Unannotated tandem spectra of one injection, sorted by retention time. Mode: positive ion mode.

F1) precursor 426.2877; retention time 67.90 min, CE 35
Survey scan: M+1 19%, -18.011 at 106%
strong (>30%): 390.1847 407.4067 408.3712
medium (5-30%): 201.1750 253.2976 285.0684 304.0995 314.6907 362.8833 365.1862 366.8226 373.0119 391.2000 409.3914

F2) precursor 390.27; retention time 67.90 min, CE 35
strong (>30%): 341.2840 355.1169 372.8849
medium (5-30%): 239.9773 358.8573
weak (<5%): 167.1225 346.1041 352.0375 375.8492

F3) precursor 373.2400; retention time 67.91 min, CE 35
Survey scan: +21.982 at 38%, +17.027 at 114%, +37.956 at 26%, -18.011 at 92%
strong (>30%): 355.1482
medium (5-30%): 173.1835 265.1905 279.2477 299.0444 313.3063 315.3180 324.1962 332.2534 337.3701 355.9626
weak (<5%): 153.0169

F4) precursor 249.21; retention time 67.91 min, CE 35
strong (>30%): 172.8642 231.1160
medium (5-30%): 114.8479 213.1027

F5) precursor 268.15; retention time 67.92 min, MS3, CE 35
strong (>30%): 212.1374
medium (5-30%): 252.1658

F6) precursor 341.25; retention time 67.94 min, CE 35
strong (>30%): 323.2604

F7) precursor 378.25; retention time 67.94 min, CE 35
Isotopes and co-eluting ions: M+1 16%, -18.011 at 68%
strong (>30%): 342.6792 361.2669
medium (5-30%): 112.9564 145.0995 147.0683 151.1428 159.0299 165.0503 167.1931 169.1128 183.1385 272.8990 289.2942 328.8983

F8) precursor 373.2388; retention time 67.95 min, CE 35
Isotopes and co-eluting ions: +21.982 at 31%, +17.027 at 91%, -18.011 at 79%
strong (>30%): 355.3212
medium (5-30%): 158.9562 301.1312 327.2467 354.3719 364.0249
weak (<5%): 271.2517

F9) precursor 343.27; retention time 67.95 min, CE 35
strong (>30%): 325.2807
medium (5-30%): 307.3230

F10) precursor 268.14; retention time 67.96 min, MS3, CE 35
strong (>30%): 212.1492

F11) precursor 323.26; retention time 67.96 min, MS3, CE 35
strong (>30%): 121.0732 155.0738 196.8689 239.2590 245.1682 247.2038 263.5161 273.6780 305.4008
medium (5-30%): 102.8022 161.3530 182.9586 213.1003 225.1439

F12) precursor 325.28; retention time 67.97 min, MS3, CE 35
strong (>30%): 247.2266 307.3388
medium (5-30%): 128.7888 130.8117 151.2199 157.0832 169.2152 171.0381 185.1439 196.9304 211.1875 241.2664 249.2299 283.3535

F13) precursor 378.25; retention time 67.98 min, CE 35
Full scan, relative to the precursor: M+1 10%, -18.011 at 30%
strong (>30%): 113.1265 144.9182 203.0105 289.0443 301.3450 342.6883 360.0707 361.2316
medium (5-30%): 119.1161 164.9997 273.2932 291.3138 293.3154 304.2658

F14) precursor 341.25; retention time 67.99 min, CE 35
strong (>30%): 323.3394
weak (<5%): 247.2230

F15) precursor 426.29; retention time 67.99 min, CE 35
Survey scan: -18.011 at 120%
strong (>30%): 394.1233 408.2820 409.2643
medium (5-30%): 161.9818 176.8403 228.8642 249.0017 297.3268 349.1298 385.1711 390.9392 396.9480 398.4582 417.2046

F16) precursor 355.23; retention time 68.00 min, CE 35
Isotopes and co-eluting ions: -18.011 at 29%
strong (>30%): 337.2825
medium (5-30%): 313.0948 313.8672
weak (<5%): 297.2430

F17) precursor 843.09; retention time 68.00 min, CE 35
strong (>30%): 477.2501 563.4167 567.8724 702.8368 763.1177 770.3560 786.3607 797.3962 807.2447 824.9446 827.8965
medium (5-30%): 833.3092

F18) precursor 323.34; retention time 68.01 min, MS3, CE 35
strong (>30%): 169.1641 183.0659 245.1508 247.2774 267.2453 281.2018 287.3993 295.2982 305.2806
medium (5-30%): 147.1993 149.2879 197.0374 220.6268 241.4027

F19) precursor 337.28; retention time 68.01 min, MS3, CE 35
strong (>30%): 319.3884
medium (5-30%): 117.1011 131.1623 225.0034 235.2899 236.9847 243.1456 275.4366 301.3827 309.0658 318.7010
weak (<5%): 209.0031 241.4233 279.1413

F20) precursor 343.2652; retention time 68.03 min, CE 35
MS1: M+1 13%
strong (>30%): 325.3314

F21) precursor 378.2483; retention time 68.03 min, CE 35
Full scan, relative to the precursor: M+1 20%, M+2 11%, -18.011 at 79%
strong (>30%): 342.8015 360.0888 360.9757
medium (5-30%): 112.9984 123.0066 141.1618 144.8534 179.1715 191.1833 247.0079 299.1331 313.0336 319.3777 332.0275

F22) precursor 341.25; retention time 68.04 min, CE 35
strong (>30%): 323.3560
weak (<5%): 135.0799

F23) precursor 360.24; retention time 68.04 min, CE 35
strong (>30%): 342.2298
medium (5-30%): 220.9242 251.3067 311.2252 324.2508 325.0392 343.0756
weak (<5%): 209.2146

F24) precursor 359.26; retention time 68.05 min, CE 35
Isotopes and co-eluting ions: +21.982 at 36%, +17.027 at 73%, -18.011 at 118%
strong (>30%): 341.2097
medium (5-30%): 251.3042 265.0649 310.2838 323.2748

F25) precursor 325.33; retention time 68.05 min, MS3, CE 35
strong (>30%): 307.2465
medium (5-30%): 142.9529 164.9637 169.1304 184.8097 195.2195 206.9677 211.2875 215.4760 229.1686 247.3453 249.2909 297.2736
weak (<5%): 264.1006

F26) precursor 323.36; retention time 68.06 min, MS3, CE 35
strong (>30%): 305.2964
medium (5-30%): 155.0567 169.1291 191.3848 197.1786 199.3290 239.1877 245.2038 247.4351 267.2480 277.2136 287.2520 295.2000 303.3009

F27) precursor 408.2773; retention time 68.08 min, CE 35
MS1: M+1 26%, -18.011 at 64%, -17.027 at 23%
strong (>30%): 319.1379 391.2873
medium (5-30%): 123.1495 163.1887 173.0330 253.1731 292.1150 297.2771 313.0866 314.2942 320.3708 323.6807 345.4031 359.2451

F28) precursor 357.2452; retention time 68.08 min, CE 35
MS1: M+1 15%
strong (>30%): 339.3156
medium (5-30%): 321.2508

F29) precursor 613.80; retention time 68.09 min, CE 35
strong (>30%): 245.1807 267.1386 290.1873 312.3673 408.1749 469.5414 495.1556 553.6071 567.3735 577.0722 579.3101 595.6150 596.8932 605.1714

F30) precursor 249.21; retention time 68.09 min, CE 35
strong (>30%): 172.8884
medium (5-30%): 114.9043 231.0554
weak (<5%): 133.0484 174.9949

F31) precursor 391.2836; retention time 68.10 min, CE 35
strong (>30%): 148.9435 150.0362 278.9636 280.0869 343.2871 357.0781 374.2717 375.1656
medium (5-30%): 145.0152 168.0937 207.1426 306.1051 313.2614 361.0790

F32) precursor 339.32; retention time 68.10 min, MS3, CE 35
strong (>30%): 321.3119
medium (5-30%): 283.2186
weak (<5%): 297.5264 303.7122

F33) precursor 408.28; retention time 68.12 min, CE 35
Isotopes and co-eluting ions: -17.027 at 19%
strong (>30%): 271.2079 297.0430 355.2799 367.3129 377.0699 391.3903
medium (5-30%): 218.8689 239.2504 265.0674 305.9556 345.0432 359.0606 372.3672 402.1362

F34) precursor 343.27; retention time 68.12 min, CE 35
strong (>30%): 325.2428

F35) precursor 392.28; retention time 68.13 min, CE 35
strong (>30%): 148.9702 150.0137 167.0914 278.9821 279.9973 343.3152 357.3115 375.3165
medium (5-30%): 215.1420 336.2587 342.2717 361.3618 374.2011 382.6819

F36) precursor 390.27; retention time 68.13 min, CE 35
strong (>30%): 341.3617
medium (5-30%): 337.0745 340.6527 345.4001 354.6890 355.3040 359.0518 372.7291
weak (<5%): 223.0476

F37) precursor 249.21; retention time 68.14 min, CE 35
strong (>30%): 114.8373 172.9476
medium (5-30%): 175.0000 231.0583
weak (<5%): 189.0923 213.1060

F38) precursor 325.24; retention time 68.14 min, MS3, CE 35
strong (>30%): 307.2445
medium (5-30%): 94.8738 131.1251 137.0352 144.9951 156.9729 165.0391 171.1467 183.2226 185.1355 211.1632 225.0245 247.3195 271.3627

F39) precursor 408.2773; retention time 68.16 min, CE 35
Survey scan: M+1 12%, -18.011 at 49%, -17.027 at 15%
strong (>30%): 171.0719 227.2029 323.3279 357.1824 390.4431 391.4470
medium (5-30%): 212.9216 249.2109 330.7503 355.3219 362.9570 364.2553 367.2818 372.9047

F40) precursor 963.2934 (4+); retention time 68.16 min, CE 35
strong (>30%): 919.4899 933.9208 1137.0492 1207.4045 1925.4506 1926.5120 1941.1434 1957.9353 1962.0297 1976.7228
medium (5-30%): 970.0735 1195.1068 1951.8046 1997.2792

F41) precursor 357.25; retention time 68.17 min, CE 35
strong (>30%): 339.1901
medium (5-30%): 315.9330 321.2811
weak (<5%): 283.2220

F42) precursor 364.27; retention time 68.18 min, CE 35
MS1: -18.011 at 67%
strong (>30%): 305.2095 345.9500 347.0511
medium (5-30%): 147.0111 167.1703 203.0890 224.0714 277.1608 287.0212 315.2336 323.0131 342.8296 354.7522 357.3109

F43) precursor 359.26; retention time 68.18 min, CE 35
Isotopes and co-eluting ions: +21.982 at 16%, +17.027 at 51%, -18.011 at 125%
strong (>30%): 341.2141
medium (5-30%): 87.0395 251.1421 315.1319
weak (<5%): 296.1592

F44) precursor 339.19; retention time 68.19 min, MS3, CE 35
strong (>30%): 321.3200
medium (5-30%): 245.1166 303.2508
weak (<5%): 185.2394

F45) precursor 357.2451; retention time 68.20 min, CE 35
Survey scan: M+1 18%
strong (>30%): 339.2344
medium (5-30%): 321.3045

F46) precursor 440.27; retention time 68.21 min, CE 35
strong (>30%): 353.3003 384.3099 421.6866 422.3527 423.3415
medium (5-30%): 163.1416 172.9002 207.1391 264.2151 336.3926 367.0012 394.1668 395.1368 405.1049

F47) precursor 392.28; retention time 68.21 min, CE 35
strong (>30%): 127.0775 149.0512 149.9119 260.9923 280.2139 342.7834 357.0077
medium (5-30%): 166.8989 169.2142 189.1771 243.2438 277.2258 351.3349 361.0337

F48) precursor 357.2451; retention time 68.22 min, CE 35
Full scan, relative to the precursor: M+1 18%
strong (>30%): 323.2484 341.2889
medium (5-30%): 247.2137 251.2470 265.1087 310.1226 340.6620

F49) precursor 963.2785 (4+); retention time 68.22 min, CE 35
strong (>30%): 934.0373 1137.3733 1207.4027 1913.0270 1959.6741 1994.1511 1995.9529
medium (5-30%): 1036.9288 1782.8923 1934.4496 1967.3142 1983.1996 1988.2156 1996.7037

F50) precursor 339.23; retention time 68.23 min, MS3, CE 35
strong (>30%): 321.3053
medium (5-30%): 217.2427 293.1062 297.1439 303.3117

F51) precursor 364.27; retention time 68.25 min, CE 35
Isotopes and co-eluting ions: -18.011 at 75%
strong (>30%): 305.2045 346.1134 347.2257
medium (5-30%): 185.1604 245.2522 267.3080 275.1958 277.2579 287.1254 288.1204 295.1274 328.7768 335.2084 354.8001

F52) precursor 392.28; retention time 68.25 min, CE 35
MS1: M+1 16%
strong (>30%): 148.9796 149.9246 280.1391 342.8314 374.2614
medium (5-30%): 134.9847 137.1169 156.8608 167.0049 261.0128 278.9424 325.3918 351.3700 375.1562

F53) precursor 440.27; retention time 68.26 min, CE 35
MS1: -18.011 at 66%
strong (>30%): 378.8681 391.0495 408.3835 422.2933 423.4243
medium (5-30%): 261.2530 277.3358 336.9272 346.1975 370.6900 381.8297 394.0846 403.9632 405.0063

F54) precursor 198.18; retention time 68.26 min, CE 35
strong (>30%): 81.0381 82.9722 93.1073 95.0409 96.9294 106.9762 110.9776 120.9866 125.0911 127.9951 180.0705
medium (5-30%): 70.9454 114.1407 163.0401

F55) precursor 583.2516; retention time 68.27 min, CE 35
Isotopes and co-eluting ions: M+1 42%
strong (>30%): 297.2513 565.3093
medium (5-30%): 299.2567 538.0322 539.5095 566.4605
weak (<5%): 237.1893 298.3293 479.4387

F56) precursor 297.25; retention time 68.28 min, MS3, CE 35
strong (>30%): 237.2584 269.2190
medium (5-30%): 209.1514 210.0359 224.2788 238.1828 241.5394 251.2608 255.2660 279.0738

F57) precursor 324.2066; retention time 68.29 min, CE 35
strong (>30%): 268.1648

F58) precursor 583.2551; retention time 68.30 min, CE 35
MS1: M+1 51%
strong (>30%): 297.2458 565.3837
medium (5-30%): 299.2861 341.3001 538.4294 539.5188 566.4338

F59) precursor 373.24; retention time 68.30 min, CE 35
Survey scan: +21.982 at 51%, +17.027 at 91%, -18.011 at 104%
strong (>30%): 317.1887 355.1819
medium (5-30%): 183.1116 265.3298 279.2237 299.1166 313.1019 314.3818 329.2692 330.2198 356.3633
weak (<5%): 229.1540 285.0358

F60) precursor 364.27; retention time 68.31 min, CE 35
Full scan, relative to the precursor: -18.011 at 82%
strong (>30%): 305.2249 346.7402 347.3402
medium (5-30%): 162.9115 183.1946 203.0669 240.8943 275.1409 286.9102 323.0507 328.7564 334.1133 349.7063 354.7329

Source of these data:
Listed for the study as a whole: food metagenome, blank sample
Acquired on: LTQ-FT (Thermo Fisher Scientific)
Sample: organism: food metagenome; food: Yogurt
Title: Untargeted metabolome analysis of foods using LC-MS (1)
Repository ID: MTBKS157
